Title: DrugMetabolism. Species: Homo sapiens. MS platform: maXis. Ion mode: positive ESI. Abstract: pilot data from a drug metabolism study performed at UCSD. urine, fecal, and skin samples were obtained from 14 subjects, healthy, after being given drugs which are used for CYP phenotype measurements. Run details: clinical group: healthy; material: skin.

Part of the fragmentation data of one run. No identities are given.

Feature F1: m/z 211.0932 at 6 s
mz,intensity
105.029,131
125.056,34
140.004,50
149.056,999
150.060,222
166.953,40
177.098,29
180.913,40
183.898,33
184.120,34
186.969,45
187.061,43
193.126,40
206.038,57

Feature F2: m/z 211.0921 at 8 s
mz,intensity
97.985,40
105.030,389
106.031,120
143.989,32
149.026,43
149.057,999
150.058,151
186.959,25
202.044,35
206.965,41
211.092,40

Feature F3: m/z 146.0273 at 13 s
mz,intensity
84.075,494
84.952,246
86.951,157
96.984,47
101.086,75
105.033,55
114.068,77
117.944,94
126.050,77
127.036,47
128.013,91
129.073,72
129.099,50
130.083,999

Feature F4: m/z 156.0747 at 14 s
mz,intensity
85.019,13
95.056,35
108.013,19
110.031,17
110.067,615
111.072,18
118.024,14
126.012,18
128.016,36
135.030,14
141.028,13
142.019,17
147.025,17
149.018,22
156.074,999

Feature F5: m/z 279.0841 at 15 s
mz,intensity
88.042,19
99.040,23
127.036,16
130.084,17
177.007,28
182.036,20
183.047,35
189.004,23
189.036,21
191.038,96
192.051,56
200.043,133
209.050,33
221.029,23
249.029,17
262.131,37
277.099,17
279.083,999

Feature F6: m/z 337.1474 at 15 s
mz,intensity
170.030,5
191.037,20
200.043,65
201.051,7
203.048,11
209.045,11
246.072,8
290.076,25
335.097,22
337.147,999

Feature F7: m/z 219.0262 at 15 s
mz,intensity
90.051,50
113.066,47
118.090,44
129.008,42
129.099,66
130.081,108
156.138,52
160.059,71
163.987,48
177.011,44
184.098,50
191.039,120
199.021,47
200.107,48
201.127,69
202.065,76
203.099,50
219.027,999

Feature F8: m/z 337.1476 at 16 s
mz,intensity
116.068,6
130.046,7
182.033,6
191.037,32
192.050,5
200.044,122
201.052,9
203.053,16
209.049,29
246.062,6
290.075,41
335.099,17
337.147,999

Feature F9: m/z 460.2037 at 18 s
mz,intensity
116.068,80
118.083,999
119.085,55
120.062,126
130.046,56
134.041,37
145.046,55
148.059,94
163.075,135
191.038,40
209.160,38
219.018,57
262.034,37
272.062,58
281.072,285
309.050,53
371.103,54
387.047,45

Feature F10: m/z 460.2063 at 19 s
mz,intensity
118.082,999
120.065,48
134.041,45
148.058,100
159.081,46
161.040,41
163.073,106
201.049,34
209.047,35
272.051,38
274.080,39
280.053,41
281.076,48
307.014,35
311.010,35
339.132,45
415.973,41
457.164,34

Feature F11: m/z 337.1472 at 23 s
mz,intensity
233.066,5
337.146,999

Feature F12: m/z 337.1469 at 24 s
mz,intensity
132.094,6
337.147,999
